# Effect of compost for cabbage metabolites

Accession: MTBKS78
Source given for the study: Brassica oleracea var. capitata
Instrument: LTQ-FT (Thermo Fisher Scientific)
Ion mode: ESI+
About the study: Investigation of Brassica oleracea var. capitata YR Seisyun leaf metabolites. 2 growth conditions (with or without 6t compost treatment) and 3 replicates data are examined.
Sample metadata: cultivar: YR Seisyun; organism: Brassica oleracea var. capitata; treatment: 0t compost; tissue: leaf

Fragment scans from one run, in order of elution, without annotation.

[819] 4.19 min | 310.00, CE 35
(175.13, 3) | (177.08, 6) | (180.00, 2) | (202.10, 11) | (204.05, 17) | (208.15, 4) | (209.14, 5) | (210.25, 2) | (211.22, 3) | (218.12, 2) | (225.07, 2) | (240.00, 3) | (242.10, 1) | (244.06, 30) | (245.09, 5) | (246.05, 55) | (247.12, 8) | (268.03, 55) | (281.97, 100)

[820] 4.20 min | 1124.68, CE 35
(863.45, 2) | (864.45, 2) | (882.45, 1) | (898.53, 1) | (949.52, 1) | (994.51, 4) | (995.52, 8) | (1037.66, 2) | (1038.74, 4) | (1062.74, 2) | (1065.65, 49) | (1066.64, 100) | (1067.62, 2) | (1095.61, 2) | (1096.71, 4) | (1105.66, 11) | (1106.68, 28)

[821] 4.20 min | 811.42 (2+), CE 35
(308.17, 4) | (666.08, 19) | (680.06, 79) | (680.99, 14) | (722.67, 25) | (728.12, 6) | (736.36, 100) | (737.04, 95) | (788.10, 31) | (789.00, 8) | (793.26, 11) | (794.12, 7) | (801.35, 4) | (802.11, 6) | (994.46, 7) | (1065.48, 12) | (1066.51, 8) | (1164.56, 28) | (1165.61, 19) | (1166.60, 6) | (1221.56, 12) | (1222.57, 9)

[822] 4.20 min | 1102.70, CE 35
(339.23, 7) | (485.32, 32) | (486.24, 19) | (487.16, 9) | (504.37, 8) | (598.39, 5) | (607.29, 11) | (608.32, 7) | (647.32, 36) | (648.26, 25) | (665.26, 100) | (666.35, 90) | (746.32, 8) | (891.40, 8) | (892.40, 12) | (893.36, 6) | (971.48, 8) | (989.50, 5) | (1043.43, 8) | (1044.54, 21) | (1083.79, 21) | (1084.70, 44)

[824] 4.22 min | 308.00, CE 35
(175.01, 10) | (180.14, 3) | (201.94, 29) | (208.10, 6) | (209.07, 8) | (216.07, 2) | (223.05, 2) | (238.05, 2) | (244.02, 91) | (245.12, 9) | (265.95, 53) | (279.98, 100)

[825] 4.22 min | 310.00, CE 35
(175.09, 3) | (177.00, 5) | (180.20, 3) | (202.05, 9) | (203.23, 1) | (204.13, 17) | (208.11, 4) | (209.09, 7) | (210.09, 3) | (211.16, 3) | (218.14, 1) | (225.00, 3) | (240.06, 2) | (244.07, 28) | (245.25, 12) | (246.13, 55) | (247.12, 7) | (267.95, 53) | (280.13, 1) | (281.99, 100)

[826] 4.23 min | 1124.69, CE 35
(863.64, 2) | (881.55, 1) | (898.58, 2) | (899.61, 1) | (994.59, 5) | (995.62, 6) | (1037.63, 3) | (1038.65, 4) | (1061.56, 1) | (1062.76, 2) | (1065.62, 72) | (1066.61, 100) | (1067.55, 2) | (1095.64, 3) | (1096.72, 4) | (1105.66, 17) | (1106.65, 29)

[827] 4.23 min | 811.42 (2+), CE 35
(666.06, 14) | (679.80, 24) | (680.51, 27) | (722.51, 10) | (723.20, 6) | (728.09, 3) | (736.59, 100) | (737.51, 13) | (788.15, 19) | (788.97, 3) | (793.20, 7) | (794.00, 5) | (801.76, 7) | (994.42, 3) | (995.46, 2) | (1065.46, 7) | (1066.45, 4) | (1164.52, 17) | (1165.53, 11) | (1166.51, 3) | (1221.50, 6) | (1222.53, 5)

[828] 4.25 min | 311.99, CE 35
(177.03, 5) | (179.08, 3) | (203.40, 3) | (204.01, 18) | (206.08, 10) | (208.15, 3) | (209.12, 4) | (210.13, 6) | (211.16, 8) | (227.04, 3) | (242.10, 3) | (245.11, 3) | (246.09, 62) | (247.08, 16) | (248.07, 34) | (249.16, 4) | (268.16, 2) | (269.27, 9) | (270.00, 52) | (281.89, 3) | (283.23, 19) | (284.05, 100)

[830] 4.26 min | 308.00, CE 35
(106.09, 1) | (174.98, 7) | (180.18, 2) | (202.11, 25) | (208.10, 6) | (209.04, 8) | (216.11, 1) | (222.96, 2) | (238.11, 3) | (240.07, 1) | (244.02, 77) | (245.08, 12) | (265.91, 53) | (280.02, 100)

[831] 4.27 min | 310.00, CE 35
(174.91, 3) | (176.99, 6) | (180.10, 3) | (181.77, 1) | (197.00, 1) | (202.12, 10) | (204.05, 18) | (208.04, 4) | (209.16, 6) | (210.26, 4) | (211.13, 2) | (218.12, 2) | (225.09, 3) | (239.89, 3) | (244.03, 35) | (245.12, 7) | (246.07, 59) | (247.09, 16) | (267.99, 61) | (282.02, 100)

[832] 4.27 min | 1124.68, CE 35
(863.49, 3) | (864.56, 2) | (898.50, 2) | (899.69, 1) | (948.59, 1) | (949.62, 1) | (994.58, 8) | (995.65, 5) | (1037.62, 4) | (1038.68, 3) | (1061.76, 1) | (1065.65, 100) | (1066.63, 79) | (1067.57, 1) | (1095.61, 4) | (1096.71, 3) | (1105.66, 23) | (1106.65, 20)

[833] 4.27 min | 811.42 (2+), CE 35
(666.27, 9) | (667.07, 4) | (679.91, 14) | (680.60, 34) | (722.30, 3) | (723.04, 13) | (728.32, 4) | (736.75, 100) | (737.59, 21) | (788.32, 15) | (789.10, 6) | (793.63, 9) | (794.46, 4) | (802.16, 5) | (994.46, 3) | (995.52, 3) | (1065.49, 5) | (1066.56, 7) | (1164.62, 10) | (1165.57, 19) | (1166.67, 4) | (1222.64, 8)

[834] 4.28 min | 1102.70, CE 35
(339.37, 6) | (391.40, 6) | (485.35, 23) | (486.36, 17) | (487.38, 7) | (607.29, 9) | (608.37, 6) | (633.49, 4) | (647.29, 27) | (648.33, 33) | (665.27, 99) | (666.35, 100) | (891.78, 11) | (892.59, 10) | (893.49, 5) | (971.52, 9) | (989.58, 6) | (1043.35, 9) | (1044.43, 22) | (1074.66, 4) | (1083.78, 16) | (1084.65, 36)

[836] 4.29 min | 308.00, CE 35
(175.03, 9) | (180.03, 3) | (201.97, 29) | (208.07, 7) | (209.09, 8) | (216.15, 2) | (222.87, 3) | (237.98, 3) | (239.99, 1) | (244.04, 90) | (245.04, 12) | (266.01, 52) | (280.00, 100)

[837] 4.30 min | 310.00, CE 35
(175.08, 3) | (177.11, 4) | (180.09, 2) | (201.98, 8) | (203.10, 1) | (204.07, 17) | (208.18, 4) | (209.10, 5) | (210.07, 3) | (211.08, 3) | (216.13, 1) | (218.08, 2) | (224.98, 2) | (240.07, 2) | (242.00, 1) | (244.06, 27) | (245.15, 8) | (246.05, 58) | (247.12, 6) | (267.10, 2) | (268.03, 50) | (281.94, 100)

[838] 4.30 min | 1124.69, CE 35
(863.51, 3) | (864.57, 2) | (898.53, 2) | (899.67, 1) | (949.73, 1) | (994.63, 7) | (995.61, 6) | (1037.61, 3) | (1038.59, 4) | (1061.71, 1) | (1062.86, 1) | (1065.70, 100) | (1066.63, 86) | (1095.63, 3) | (1096.67, 3) | (1105.65, 22) | (1106.67, 22)

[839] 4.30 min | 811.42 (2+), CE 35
(308.25, 3) | (666.07, 13) | (667.01, 3) | (680.11, 49) | (681.03, 11) | (722.60, 11) | (723.38, 5) | (727.68, 4) | (736.63, 100) | (737.43, 19) | (788.21, 20) | (793.04, 5) | (793.78, 6) | (801.81, 4) | (994.43, 4) | (1065.50, 8) | (1066.59, 6) | (1164.51, 16) | (1165.55, 14) | (1166.54, 5) | (1221.59, 6) | (1222.65, 5)

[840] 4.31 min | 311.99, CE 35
(177.07, 4) | (179.09, 3) | (180.15, 1) | (182.04, 2) | (204.10, 18) | (206.04, 10) | (208.03, 3) | (209.18, 4) | (210.09, 5) | (211.16, 9) | (226.93, 2) | (242.10, 3) | (246.04, 52) | (247.10, 9) | (248.09, 27) | (249.10, 3) | (269.94, 51) | (282.19, 2) | (283.08, 3) | (284.03, 100)

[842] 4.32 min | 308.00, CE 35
(175.04, 10) | (180.12, 3) | (202.04, 27) | (208.06, 10) | (209.13, 10) | (216.11, 1) | (223.01, 2) | (237.97, 3) | (244.04, 90) | (245.10, 10) | (265.95, 51) | (280.03, 100)

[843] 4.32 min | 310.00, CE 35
(175.18, 3) | (176.97, 6) | (180.03, 2) | (201.94, 11) | (204.04, 20) | (208.08, 4) | (209.08, 7) | (210.09, 3) | (211.10, 3) | (218.14, 1) | (225.01, 3) | (240.01, 4) | (244.04, 30) | (245.08, 7) | (246.06, 56) | (247.05, 9) | (267.90, 55) | (280.94, 4) | (281.95, 100)

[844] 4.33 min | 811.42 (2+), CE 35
(666.13, 16) | (680.12, 68) | (680.97, 14) | (722.71, 18) | (723.57, 4) | (728.16, 6) | (736.36, 64) | (737.01, 100) | (788.19, 24) | (789.01, 4) | (793.16, 5) | (793.85, 7) | (801.71, 6) | (994.38, 5) | (995.43, 4) | (1065.44, 8) | (1066.52, 6) | (1164.56, 20) | (1165.55, 18) | (1166.49, 6) | (1221.59, 7) | (1222.56, 8)

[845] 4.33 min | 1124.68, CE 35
(863.45, 1) | (864.54, 3) | (899.50, 1) | (994.48, 3) | (995.57, 7) | (1038.64, 4) | (1062.65, 1) | (1065.73, 35) | (1066.65, 100) | (1067.59, 2) | (1096.67, 3) | (1105.95, 9) | (1106.67, 20)

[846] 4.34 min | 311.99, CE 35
(177.07, 5) | (179.02, 2) | (182.10, 2) | (204.09, 20) | (205.22, 1) | (206.06, 8) | (208.25, 3) | (209.14, 3) | (210.15, 6) | (211.09, 7) | (227.02, 3) | (242.04, 2) | (244.04, 1) | (246.02, 60) | (247.06, 13) | (248.04, 27) | (249.21, 4) | (268.95, 4) | (270.04, 56) | (282.06, 2) | (283.09, 10) | (284.01, 100)

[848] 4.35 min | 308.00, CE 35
(174.94, 8) | (180.08, 4) | (202.01, 27) | (208.09, 7) | (209.17, 10) | (216.11, 2) | (222.91, 2) | (238.02, 2) | (244.03, 81) | (245.12, 11) | (265.90, 53) | (280.01, 100)

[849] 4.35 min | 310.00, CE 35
(175.06, 3) | (177.11, 6) | (180.07, 3) | (201.96, 10) | (204.01, 18) | (208.17, 6) | (209.09, 7) | (210.09, 3) | (211.18, 3) | (225.03, 1) | (240.04, 4) | (242.06, 1) | (244.08, 32) | (245.25, 8) | (246.07, 57) | (247.17, 11) | (267.98, 56) | (281.99, 100)

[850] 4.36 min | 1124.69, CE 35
(786.57, 1) | (863.66, 1) | (864.63, 1) | (899.48, 3) | (949.70, 1) | (994.83, 3) | (995.69, 8) | (1037.91, 2) | (1038.69, 3) | (1062.53, 2) | (1066.03, 57) | (1066.71, 100) | (1067.72, 1) | (1096.66, 4) | (1105.86, 6) | (1106.59, 31)

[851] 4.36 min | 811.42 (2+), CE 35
(308.31, 2) | (666.15, 12) | (679.80, 27) | (680.54, 29) | (722.70, 12) | (723.54, 2) | (728.12, 4) | (736.59, 100) | (737.40, 14) | (788.11, 18) | (789.02, 3) | (793.22, 8) | (794.02, 5) | (801.70, 4) | (994.44, 4) | (1065.54, 7) | (1066.54, 4) | (1164.59, 15) | (1165.57, 10) | (1166.63, 3) | (1221.55, 7) | (1222.56, 4)

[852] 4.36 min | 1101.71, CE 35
(339.19, 5) | (357.39, 2) | (391.33, 3) | (485.34, 19) | (486.30, 8) | (504.19, 5) | (514.27, 2) | (536.15, 3) | (598.37, 2) | (607.29, 9) | (619.44, 2) | (632.46, 4) | (647.26, 26) | (665.25, 100) | (745.34, 3) | (891.39, 6) | (892.35, 5) | (970.46, 5) | (988.48, 3) | (1043.47, 22) | (1073.63, 3) | (1083.63, 32)

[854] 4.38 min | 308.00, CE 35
(106.18, 1) | (175.11, 9) | (179.99, 2) | (201.99, 29) | (208.11, 8) | (209.06, 8) | (216.13, 2) | (223.00, 2) | (237.92, 3) | (244.03, 88) | (245.04, 11) | (265.92, 55) | (280.03, 100)

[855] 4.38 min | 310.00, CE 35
(174.99, 2) | (177.04, 5) | (180.03, 1) | (182.07, 1) | (201.99, 10) | (203.15, 2) | (203.97, 18) | (208.14, 4) | (209.16, 6) | (210.08, 3) | (211.03, 4) | (218.07, 2) | (225.01, 2) | (240.00, 4) | (244.05, 27) | (245.24, 5) | (246.06, 58) | (247.09, 7) | (267.97, 49) | (281.95, 100)

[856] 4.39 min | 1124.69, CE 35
(864.57, 1) | (899.68, 1) | (949.67, 1) | (994.71, 5) | (995.70, 5) | (1037.67, 1) | (1038.61, 3) | (1062.70, 1) | (1065.64, 47) | (1066.64, 100) | (1067.60, 1) | (1095.69, 2) | (1096.68, 3) | (1105.71, 10) | (1106.65, 21)

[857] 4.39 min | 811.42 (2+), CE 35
(308.24, 2) | (456.27, 2) | (666.06, 11) | (680.09, 50) | (680.89, 7) | (722.67, 13) | (727.73, 5) | (736.61, 100) | (737.42, 15) | (788.15, 18) | (788.91, 4) | (793.27, 7) | (794.08, 3) | (801.79, 5) | (994.43, 4) | (1065.47, 6) | (1066.49, 4) | (1164.53, 17) | (1165.54, 11) | (1166.54, 3) | (1221.59, 7) | (1222.59, 5)

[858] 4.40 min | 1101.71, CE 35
(339.28, 6) | (485.32, 17) | (486.17, 7) | (504.29, 5) | (514.26, 4) | (536.28, 3) | (598.33, 3) | (607.27, 11) | (619.30, 2) | (632.24, 2) | (637.20, 2) | (647.33, 30) | (665.27, 100) | (745.25, 3) | (834.36, 3) | (891.31, 8) | (892.35, 5) | (970.42, 5) | (988.48, 5) | (1043.45, 19) | (1073.63, 3) | (1083.63, 30)

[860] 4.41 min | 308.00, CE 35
(175.06, 8) | (180.14, 3) | (202.01, 30) | (208.13, 9) | (209.19, 10) | (216.13, 2) | (222.98, 2) | (237.99, 3) | (244.07, 89) | (245.08, 13) | (265.94, 51) | (279.99, 100)

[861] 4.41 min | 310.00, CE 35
(175.11, 3) | (177.09, 5) | (180.08, 2) | (201.98, 8) | (204.04, 16) | (208.09, 5) | (209.18, 7) | (210.11, 2) | (211.17, 3) | (225.01, 2) | (239.99, 3) | (241.97, 1) | (243.99, 30) | (245.16, 5) | (246.06, 50) | (247.09, 9) | (267.86, 48) | (281.97, 100)

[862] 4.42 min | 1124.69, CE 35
(863.65, 2) | (864.65, 1) | (881.58, 1) | (898.63, 2) | (899.68, 2) | (948.70, 1) | (994.61, 8) | (995.64, 6) | (1037.65, 3) | (1038.76, 2) | (1061.72, 1) | (1062.68, 1) | (1065.66, 100) | (1066.63, 89) | (1067.57, 1) | (1095.65, 3) | (1096.77, 3) | (1105.71, 21) | (1106.67, 23)

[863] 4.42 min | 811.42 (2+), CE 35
(308.19, 3) | (666.44, 14) | (679.88, 19) | (680.53, 45) | (722.82, 11) | (727.85, 6) | (728.52, 3) | (736.74, 100) | (737.50, 35) | (788.51, 25) | (793.29, 4) | (794.04, 8) | (801.91, 4) | (994.42, 3) | (995.53, 4) | (1065.47, 5) | (1066.58, 8) | (1164.54, 8) | (1165.52, 20) | (1166.64, 5) | (1221.59, 4) | (1222.60, 6)

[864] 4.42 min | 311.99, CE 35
(177.01, 6) | (179.06, 2) | (182.18, 2) | (203.99, 20) | (204.97, 2) | (206.08, 9) | (208.06, 3) | (209.16, 4) | (210.09, 6) | (211.15, 6) | (217.94, 2) | (227.05, 2) | (242.04, 2) | (245.24, 5) | (246.10, 57) | (247.19, 17) | (248.08, 29) | (249.10, 6) | (269.99, 62) | (282.18, 3) | (283.19, 18) | (284.04, 100)

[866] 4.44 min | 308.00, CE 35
(175.10, 8) | (180.09, 3) | (202.06, 28) | (208.08, 8) | (209.20, 10) | (216.12, 2) | (222.93, 3) | (238.00, 2) | (244.03, 80) | (245.11, 12) | (265.95, 54) | (279.98, 100)

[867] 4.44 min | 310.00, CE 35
(175.10, 3) | (177.10, 6) | (180.14, 3) | (201.99, 10) | (203.41, 3) | (204.11, 18) | (208.08, 6) | (209.07, 8) | (210.16, 3) | (211.10, 3) | (218.13, 2) | (225.03, 2) | (240.12, 2) | (242.08, 1) | (244.06, 34) | (245.17, 10) | (246.07, 67) | (247.12, 10) | (267.92, 61) | (281.17, 9) | (282.00, 100)

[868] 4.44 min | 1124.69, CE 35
(863.50, 2) | (864.58, 2) | (898.55, 1) | (899.56, 2) | (949.57, 2) | (994.64, 3) | (995.65, 9) | (1037.65, 1) | (1038.63, 4) | (1062.65, 1) | (1065.61, 45) | (1066.65, 100) | (1067.72, 2) | (1095.63, 2) | (1096.58, 3) | (1105.81, 16) | (1106.68, 22)

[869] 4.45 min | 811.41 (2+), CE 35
(308.40, 2) | (666.39, 14) | (680.24, 38) | (680.98, 12) | (722.83, 9) | (723.69, 5) | (728.00, 4) | (736.94, 100) | (737.95, 5) | (780.56, 2) | (788.56, 21) | (793.45, 6) | (794.20, 6) | (995.53, 4) | (1065.40, 4) | (1066.40, 6) | (1137.80, 2) | (1164.58, 9) | (1165.53, 18) | (1166.51, 4) | (1222.52, 5) | (1223.56, 5)

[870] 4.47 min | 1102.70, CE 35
(339.22, 7) | (372.10, 4) | (485.29, 19) | (486.33, 18) | (504.14, 5) | (607.18, 8) | (608.32, 5) | (632.35, 4) | (647.30, 30) | (648.29, 15) | (665.22, 100) | (666.29, 60) | (891.44, 7) | (892.39, 10) | (893.40, 6) | (970.75, 6) | (971.55, 5) | (989.56, 4) | (1043.41, 8) | (1044.54, 14) | (1083.74, 24) | (1084.69, 37)

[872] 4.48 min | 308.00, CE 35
(175.06, 9) | (180.13, 4) | (201.97, 27) | (208.14, 7) | (209.08, 9) | (216.03, 2) | (223.01, 2) | (238.02, 3) | (244.05, 88) | (245.13, 12) | (265.95, 53) | (279.97, 100)

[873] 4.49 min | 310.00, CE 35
(175.00, 2) | (177.10, 4) | (180.15, 2) | (182.18, 1) | (201.97, 11) | (204.10, 19) | (208.09, 5) | (209.13, 6) | (210.14, 3) | (211.18, 4) | (216.05, 1) | (218.14, 2) | (224.94, 2) | (240.08, 3) | (242.03, 1) | (244.00, 28) | (245.20, 10) | (246.04, 54) | (247.04, 7) | (267.97, 52) | (281.96, 100)

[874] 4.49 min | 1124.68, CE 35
(863.49, 3) | (864.53, 2) | (881.32, 1) | (898.56, 2) | (899.57, 1) | (948.57, 1) | (949.66, 1) | (994.64, 8) | (995.74, 5) | (1037.64, 3) | (1038.59, 4) | (1061.70, 2) | (1062.68, 2) | (1065.60, 88) | (1066.62, 100) | (1067.44, 1) | (1095.61, 3) | (1096.66, 4) | (1105.70, 21) | (1106.67, 24)

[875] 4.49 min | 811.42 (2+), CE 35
(308.25, 3) | (666.15, 15) | (666.96, 4) | (680.15, 49) | (681.05, 9) | (722.71, 12) | (723.52, 2) | (727.72, 6) | (736.61, 100) | (737.45, 18) | (788.20, 17) | (789.09, 5) | (793.45, 9) | (801.73, 6) | (994.41, 3) | (1065.43, 7) | (1066.51, 5) | (1164.58, 15) | (1165.56, 12) | (1166.57, 3) | (1221.57, 6) | (1222.56, 5)

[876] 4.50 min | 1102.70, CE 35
(339.18, 8) | (391.24, 4) | (485.37, 18) | (486.34, 18) | (504.23, 6) | (599.46, 3) | (607.34, 10) | (608.43, 4) | (632.41, 4) | (647.28, 29) | (648.26, 22) | (665.29, 100) | (666.26, 63) | (873.58, 3) | (892.53, 13) | (971.45, 5) | (988.37, 4) | (1043.49, 8) | (1044.53, 14) | (1073.55, 3) | (1083.78, 17) | (1084.62, 28)

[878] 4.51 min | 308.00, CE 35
(106.11, 1) | (175.13, 9) | (180.10, 3) | (194.97, 1) | (202.03, 28) | (208.13, 9) | (209.09, 8) | (216.07, 2) | (223.03, 2) | (238.03, 3) | (244.04, 90) | (245.08, 12) | (266.00, 52) | (280.12, 100)

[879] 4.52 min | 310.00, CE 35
(175.06, 3) | (176.97, 6) | (180.08, 1) | (182.10, 1) | (202.02, 9) | (204.01, 17) | (208.06, 4) | (209.10, 7) | (210.10, 3) | (211.07, 3) | (218.07, 1) | (224.96, 2) | (240.06, 2) | (244.07, 25) | (245.12, 6) | (246.08, 59) | (247.03, 9) | (267.07, 2) | (267.98, 50) | (281.99, 100)

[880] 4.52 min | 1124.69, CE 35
(863.51, 3) | (864.51, 2) | (898.58, 2) | (899.62, 2) | (948.69, 1) | (949.70, 1) | (994.59, 8) | (995.62, 6) | (1037.60, 3) | (1038.65, 4) | (1061.58, 1) | (1062.79, 1) | (1065.68, 100) | (1066.63, 89) | (1067.58, 1) | (1095.56, 3) | (1096.69, 4) | (1105.64, 23) | (1106.69, 23)

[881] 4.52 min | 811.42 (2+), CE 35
(308.23, 4) | (666.18, 17) | (680.14, 62) | (681.02, 14) | (722.68, 10) | (723.38, 6) | (727.81, 7) | (736.34, 63) | (737.04, 100) | (788.12, 21) | (788.91, 7) | (793.11, 8) | (793.85, 5) | (801.83, 7) | (994.33, 5) | (1065.52, 8) | (1066.50, 7) | (1164.60, 19) | (1165.55, 15) | (1166.53, 5) | (1221.55, 7) | (1222.60, 9)

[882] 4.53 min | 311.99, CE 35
(177.15, 6) | (179.08, 4) | (182.15, 2) | (203.98, 22) | (204.90, 2) | (206.07, 11) | (208.13, 2) | (209.09, 5) | (210.08, 7) | (211.13, 8) | (218.07, 2) | (226.99, 4) | (242.20, 3) | (244.12, 2) | (246.00, 69) | (247.06, 19) | (248.03, 38) | (249.13, 4) | (269.05, 6) | (270.02, 56) | (283.22, 16) | (284.05, 100)

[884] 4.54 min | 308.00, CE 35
(174.97, 8) | (180.14, 3) | (202.06, 29) | (208.09, 8) | (209.16, 9) | (216.04, 3) | (223.03, 2) | (238.04, 3) | (244.04, 94) | (245.06, 14) | (266.00, 60) | (280.04, 100)

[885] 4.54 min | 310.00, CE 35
(175.01, 2) | (177.08, 5) | (180.22, 2) | (182.13, 1) | (202.09, 8) | (203.96, 19) | (208.08, 4) | (209.06, 5) | (210.25, 5) | (211.24, 2) | (216.16, 1) | (224.98, 4) | (239.89, 3) | (244.02, 30) | (245.07, 6) | (246.09, 55) | (247.03, 8) | (267.95, 51) | (282.02, 100)

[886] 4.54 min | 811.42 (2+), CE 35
(666.18, 15) | (667.00, 3) | (680.12, 49) | (680.94, 17) | (722.72, 15) | (723.53, 4) | (727.82, 5) | (736.30, 33) | (736.99, 100) | (788.00, 6) | (788.60, 17) | (793.19, 6) | (793.96, 7) | (802.05, 5) | (995.58, 5) | (1065.46, 4) | (1066.48, 9) | (1164.55, 8) | (1165.50, 16) | (1166.59, 5) | (1221.54, 4) | (1222.62, 7)

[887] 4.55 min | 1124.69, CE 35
(863.47, 2) | (864.55, 2) | (898.52, 2) | (899.62, 1) | (948.75, 1) | (949.76, 1) | (994.63, 6) | (995.67, 7) | (1037.67, 4) | (1038.70, 4) | (1061.68, 1) | (1062.72, 2) | (1065.64, 78) | (1066.63, 100) | (1067.61, 1) | (1095.68, 2) | (1096.77, 4) | (1105.70, 18) | (1106.67, 26)

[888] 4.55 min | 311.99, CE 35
(176.99, 6) | (179.01, 3) | (180.08, 1) | (181.94, 2) | (203.94, 20) | (205.13, 1) | (206.07, 10) | (208.16, 3) | (209.07, 4) | (210.05, 6) | (211.18, 6) | (227.03, 2) | (241.99, 2) | (245.02, 2) | (246.04, 55) | (247.10, 13) | (248.04, 35) | (249.08, 5) | (269.97, 53) | (281.96, 2) | (283.19, 10) | (284.04, 100)

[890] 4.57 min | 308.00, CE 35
(174.10, 1) | (175.02, 6) | (180.14, 2) | (202.03, 30) | (208.08, 8) | (209.13, 10) | (216.16, 2) | (223.02, 3) | (238.13, 2) | (240.00, 1) | (244.03, 87) | (245.04, 16) | (265.90, 58) | (280.01, 100)
